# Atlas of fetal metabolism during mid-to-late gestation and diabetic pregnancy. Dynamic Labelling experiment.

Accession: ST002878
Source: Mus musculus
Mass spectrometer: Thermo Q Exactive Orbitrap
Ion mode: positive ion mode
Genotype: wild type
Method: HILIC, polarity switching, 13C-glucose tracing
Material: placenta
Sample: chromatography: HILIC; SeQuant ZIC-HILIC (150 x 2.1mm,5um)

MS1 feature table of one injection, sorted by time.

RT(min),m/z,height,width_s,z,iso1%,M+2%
11.66,128.0816,2.8e3,65,-,-,-
11.66,388.2522,2.7e3,45,-,-,-
11.72,175.1436,1.4e4,18,-,-,-
11.72,332.8672,6.6e3,106,-,-,-
11.72,189.1674,5.2e3,21,-,-,-
11.72,714.8052,3.5e3,45,-,-,-
11.72,151.0861,3.5e3,69,-,-,-
11.72,156.1491,3.0e3,65,-,-,-
11.72,299.2569,2.7e3,48,-,-,-
11.72,199.0957,2.6e3,35,-,-,-
11.72,354.2085,2.6e3,62,-,-,-
11.72,81.0451,2.6e3,48,-,-,-
11.77,130.0860,7.8e4,21,-,-,-
11.77,226.9035,2.1e4,119,-,-,-
11.77,190.1564,1.7e4,17,-,-,-
11.77,144.1379,1.1e4,28,-,-,-
11.77,244.9317,1.0e4,130,-,-,-
11.77,233.1486,8.9e3,14,-,-,-
11.77,202.9329,6.6e3,72,-,-,-
11.77,116.0980,5.9e3,24,-,-,-
11.77,140.9586,5.6e3,120,-,-,-
11.77,146.9251,5.2e3,123,-,-,-
11.77,357.9877,4.5e3,110,-,-,-
11.77,404.8571,4.2e3,106,-,-,-
11.77,203.0520,2.9e3,35,-,-,-
11.77,96.0446,2.7e3,65,-,-,-
11.77,141.1018,2.7e3,110,-,-,-
11.77,187.0960,2.4e3,28,-,-,-
11.83,220.9244,1.5e4,133,-,-,-
11.83,184.8883,8.3e3,58,-,-,-
11.83,184.9192,5.4e3,126,-,-,-
11.83,243.9356,3.6e3,99,-,-,-
11.83,376.0160,2.8e3,62,-,-,-
11.83,324.8976,2.7e3,89,-,-,-
11.83,128.9582,2.2e3,82,-,-,-
11.89,266.8958,9.2e3,113,-,-,-
11.89,266.9134,9.1e3,167,-,-,-
11.89,224.8804,5.4e3,103,-,-,-
11.89,78.9560,2.8e3,126,-,-,-
11.89,228.0057,2.5e3,28,-,-,-
